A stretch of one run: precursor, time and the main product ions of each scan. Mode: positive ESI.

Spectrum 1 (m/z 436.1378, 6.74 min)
111.044 100
135.028 74
135.069 5
214.941 20
270.088 9
306.836 37
331.754 62
344.802 20
371.851 17
396.758 19

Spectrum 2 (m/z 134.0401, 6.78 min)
60.985 40
64.925 28
75.001 100
76.996 34
91.053 22
92.055 7
92.902 41
95.029 6
119.036 76
119.105 6

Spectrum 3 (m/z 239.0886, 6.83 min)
74.930 73
97.025 30
148.836 44
149.065 39
150.908 95
150.996 90
151.017 15
172.859 100
186.790 33
201.159 19

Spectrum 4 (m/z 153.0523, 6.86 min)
65.939 57
67.936 100
68.933 20
70.012 77
70.930 27
71.952 14
79.053 71
82.053 69
82.084 6
104.957 74

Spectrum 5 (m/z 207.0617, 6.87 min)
74.059 40
144.018 76
148.946 33
149.907 24
167.914 38
167.957 4
178.908 100
178.975 8
201.085 5

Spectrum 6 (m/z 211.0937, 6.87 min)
93.043 88
108.041 63
122.970 66
131.000 31
140.018 17
144.043 29
150.932 93
152.976 24
190.850 100
203.885 38

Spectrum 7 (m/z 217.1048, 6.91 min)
70.940 33
87.951 33
99.955 21
100.047 39
102.001 7
116.918 28
136.930 100
155.071 37
156.955 58
198.930 42

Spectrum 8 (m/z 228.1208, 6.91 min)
112.895 12
127.153 22
133.083 4
137.139 6
143.000 26
151.971 5
156.888 100
156.926 6
180.127 4

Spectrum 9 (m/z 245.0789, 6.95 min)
70.073 68
88.040 100
88.066 16
93.971 44
141.099 15
142.006 33
182.938 51
202.980 27
210.882 39
241.840 47

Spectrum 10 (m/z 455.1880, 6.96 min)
76.023 50
136.061 70
282.268 70
290.020 48
312.781 42
319.893 44
348.314 46
397.787 67
399.222 39
455.187 100

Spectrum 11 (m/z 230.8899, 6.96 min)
82.978 21
84.957 27
118.922 73
133.035 10
140.916 100
164.987 39
170.955 39
183.787 17
191.142 11
194.939 12

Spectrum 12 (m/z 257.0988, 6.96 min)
84.957 32
87.904 28
136.060 100
139.035 38
181.978 37
185.908 29
199.928 33
216.897 45
216.938 32
220.899 30

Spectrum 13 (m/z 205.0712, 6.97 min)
73.030 77
73.066 3
91.053 39
99.039 26
124.964 100
124.987 17
159.901 24
164.902 16
173.956 12

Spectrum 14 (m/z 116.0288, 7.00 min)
60.986 18
61.004 2
72.081 100
73.891 4
74.932 37
74.958 4
74.969 2
75.025 34
90.902 46
90.974 2

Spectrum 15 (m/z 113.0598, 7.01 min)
70.064 16
71.953 38
71.986 3
72.937 100
73.011 3
73.935 20

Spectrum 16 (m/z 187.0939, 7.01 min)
62.049 5
69.066 28
100.958 34
101.957 11
102.952 12
103.974 5
111.045 100
111.076 9
111.099 4
138.967 33

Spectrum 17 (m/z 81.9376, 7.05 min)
81.937 100
81.976 2

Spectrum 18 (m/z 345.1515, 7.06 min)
60.045 96
136.060 100
247.833 37
263.909 36
270.862 56
297.816 39
300.976 21
306.871 28
313.265 25
345.154 30

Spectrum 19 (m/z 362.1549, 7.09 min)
84.960 100
86.095 57
88.037 56
132.103 83
157.063 56
158.041 48
162.076 73
185.055 58
195.912 58
267.841 59

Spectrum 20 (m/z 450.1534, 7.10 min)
76.023 32
97.028 27
196.930 40
250.090 25
279.162 39
303.098 100
304.099 25
327.280 19
419.712 25
450.149 20

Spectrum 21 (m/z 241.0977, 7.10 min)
84.959 30
85.067 28
109.069 8
123.117 41
128.997 55
173.860 42
196.096 100
200.909 70
206.903 38
222.910 17

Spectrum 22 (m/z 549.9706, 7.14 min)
135.115 55
136.060 39
137.063 100
328.792 49
374.830 32
420.706 73
450.194 48
460.952 35
493.381 44
520.957 39

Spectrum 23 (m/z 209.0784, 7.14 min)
120.952 75
132.903 20
138.967 22
149.928 8
151.005 48
152.979 100
153.032 11
165.067 72
165.124 5
194.835 17

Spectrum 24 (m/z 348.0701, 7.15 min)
118.921 40
136.063 92
136.170 9
178.069 31
201.115 17
210.159 14
210.185 8
215.827 100
233.894 33
263.899 10

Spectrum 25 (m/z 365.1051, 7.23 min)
164.053 29
192.030 35
221.184 25
258.110 46
271.330 32
293.820 47
298.856 36
305.827 22
316.889 53
365.102 100

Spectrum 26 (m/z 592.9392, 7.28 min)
136.059 69
152.053 99
334.108 40
347.238 28
407.845 100
408.844 29
446.876 83
446.902 34
525.673 54
530.815 59

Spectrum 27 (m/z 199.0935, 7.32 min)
62.060 50
72.935 86
85.066 53
96.960 63
102.093 100
113.962 30
116.125 18
117.921 16
117.990 46
146.115 38

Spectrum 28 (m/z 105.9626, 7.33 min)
61.920 4
63.928 61
64.934 58
66.932 33
67.934 51
77.038 54
80.048 100
80.075 11
80.091 7

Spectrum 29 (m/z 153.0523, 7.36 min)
60.906 10
66.019 82
68.931 26
70.978 100
71.014 6
72.936 71
72.974 4
104.956 32
109.958 52
110.012 3

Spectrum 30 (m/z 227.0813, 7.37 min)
72.079 38
88.951 51
93.010 60
96.079 68
96.970 100
156.864 55
167.003 100
181.015 58
192.064 42
211.091 49

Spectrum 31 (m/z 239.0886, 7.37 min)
93.971 62
110.960 9
113.962 98
114.008 9
152.900 74
166.082 18
167.066 23
195.984 100

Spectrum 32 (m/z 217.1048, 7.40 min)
111.890 28
115.007 62
118.918 93
125.997 41
136.919 13
156.072 100
172.854 46
181.826 14
189.823 31
217.104 97

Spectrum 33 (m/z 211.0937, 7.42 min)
84.958 18
96.961 60
110.072 47
118.920 16
121.991 18
138.963 100
152.072 49
152.976 19
169.921 34
179.898 22

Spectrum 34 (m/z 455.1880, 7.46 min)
97.028 64
130.063 19
314.854 42
321.129 31
361.827 35
362.739 32
369.248 13
380.717 62
396.017 31
455.187 100

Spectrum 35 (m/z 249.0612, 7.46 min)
118.917 16
122.098 34
125.922 24
136.060 51
136.932 28
138.963 36
149.907 100
173.843 37
184.930 13
192.990 40

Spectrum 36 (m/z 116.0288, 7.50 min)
60.986 64
63.002 57
63.032 4
70.065 25
72.080 100
73.938 54
73.970 5
75.000 54
97.942 3
104.957 33

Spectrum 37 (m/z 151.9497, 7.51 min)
66.934 71
67.932 45
68.017 82
69.983 58
70.980 82
83.047 100
85.944 60
104.956 46
109.957 43
135.031 44

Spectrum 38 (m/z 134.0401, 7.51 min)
60.985 53
70.943 9
72.935 10
75.003 100
80.055 7
82.040 18
86.017 56
88.963 23
93.013 43
118.064 23

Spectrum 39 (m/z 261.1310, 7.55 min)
84.044 100
84.079 7
84.960 91
132.865 42
134.889 42
145.099 54
194.872 40
224.945 20
231.859 31
250.178 12

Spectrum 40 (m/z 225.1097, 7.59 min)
72.935 31
86.945 47
88.074 30
90.977 100
97.945 32
136.931 25
140.961 99
184.964 20
188.926 21
225.109 53

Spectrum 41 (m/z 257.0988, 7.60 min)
76.926 80
87.073 27
97.930 18
125.044 35
138.963 74
176.869 56
198.934 11
215.825 100
215.865 19
247.970 11

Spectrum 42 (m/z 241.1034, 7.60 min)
98.109 42
115.954 85
135.036 96
135.054 96
137.965 100
139.005 26
140.036 97
197.035 44
206.909 91
222.914 93

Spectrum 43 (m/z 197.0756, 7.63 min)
72.937 63
84.960 62
87.960 46
91.052 81
96.079 54
96.960 52
113.963 58
121.951 100
122.952 77
143.086 47

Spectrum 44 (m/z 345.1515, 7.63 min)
80.947 51
136.059 49
206.103 100
211.030 49
231.858 32
243.936 34
247.138 61
253.822 40
272.861 54
274.825 48

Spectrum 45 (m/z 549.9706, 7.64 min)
136.060 100
378.895 21
416.903 47
445.680 34
450.413 36
452.742 21
453.328 26
456.746 31
476.292 78
531.964 20

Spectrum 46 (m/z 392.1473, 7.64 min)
84.045 74
155.050 39
162.836 46
218.930 100
245.092 82
288.765 57
312.822 56
312.854 24
322.957 20
351.376 53

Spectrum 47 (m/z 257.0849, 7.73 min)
72.080 33
84.962 28
90.014 46
171.065 64
178.880 100
190.985 69
198.930 22
200.898 37
217.106 46
218.050 66

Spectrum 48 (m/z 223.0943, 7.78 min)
74.057 52
84.960 23
96.936 32
97.946 100
113.939 76
133.052 43
151.917 52
156.900 55
165.074 53
205.136 28

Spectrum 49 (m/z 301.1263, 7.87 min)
102.056 36
140.143 22
148.854 28
155.877 23
164.055 26
224.016 31
236.948 27
261.083 19
284.143 25
301.125 100

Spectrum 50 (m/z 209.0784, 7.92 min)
89.057 57
93.968 30
96.935 28
127.954 83
131.927 68
134.095 81
136.871 100
138.961 41
152.977 75
166.950 75

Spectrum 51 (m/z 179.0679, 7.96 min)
95.060 26
95.973 32
108.975 17
120.953 100
121.147 4
138.964 14
138.987 15
141.973 3
147.043 20
161.023 4

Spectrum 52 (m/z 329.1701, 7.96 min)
114.093 75
136.073 42
158.059 28
158.902 30
213.085 100
246.821 35
271.125 37
287.987 60
301.889 55
329.173 85

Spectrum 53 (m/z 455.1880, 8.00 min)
112.050 61
120.063 100
279.727 44
299.858 78
305.359 46
355.729 33
365.246 63
372.728 81
375.650 39
455.182 98

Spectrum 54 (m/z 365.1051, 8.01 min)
74.007 100
100.038 100
148.060 48
178.069 33
186.030 43
206.893 38
222.921 41
270.811 49
276.827 61
288.857 30

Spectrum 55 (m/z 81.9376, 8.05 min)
72.939 25
72.959 2
81.937 100

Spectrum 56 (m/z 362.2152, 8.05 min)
112.987 28
127.084 28
135.029 43
152.056 63
165.036 100
232.854 34
274.895 61
281.798 63
352.040 59
362.210 95

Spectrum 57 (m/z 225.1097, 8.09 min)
84.044 80
84.084 4
93.975 40
111.986 19
111.998 7
114.040 4
159.963 100

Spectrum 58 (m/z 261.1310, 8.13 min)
86.955 21
128.873 12
135.058 5
148.010 8
170.059 4
171.024 9
173.004 12
178.879 9
180.112 5
261.129 100

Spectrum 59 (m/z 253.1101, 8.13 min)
89.059 37
116.069 17
126.927 4
136.060 100
140.910 33
163.906 41
170.921 71
170.959 8
171.009 6
207.800 4

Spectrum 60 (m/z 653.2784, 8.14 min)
80.947 85
136.062 48
347.091 43
481.720 27
490.815 27
510.207 20
519.736 30
534.687 100
554.098 37
653.276 51

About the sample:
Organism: Homo sapiens
Mass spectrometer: 6540 Q-TOF LC/MS
Run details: material: MAIT cells (CD161+ TCR Va7.2+), intracellular extract; time: 16 h; treatment: unstimulated control
Project: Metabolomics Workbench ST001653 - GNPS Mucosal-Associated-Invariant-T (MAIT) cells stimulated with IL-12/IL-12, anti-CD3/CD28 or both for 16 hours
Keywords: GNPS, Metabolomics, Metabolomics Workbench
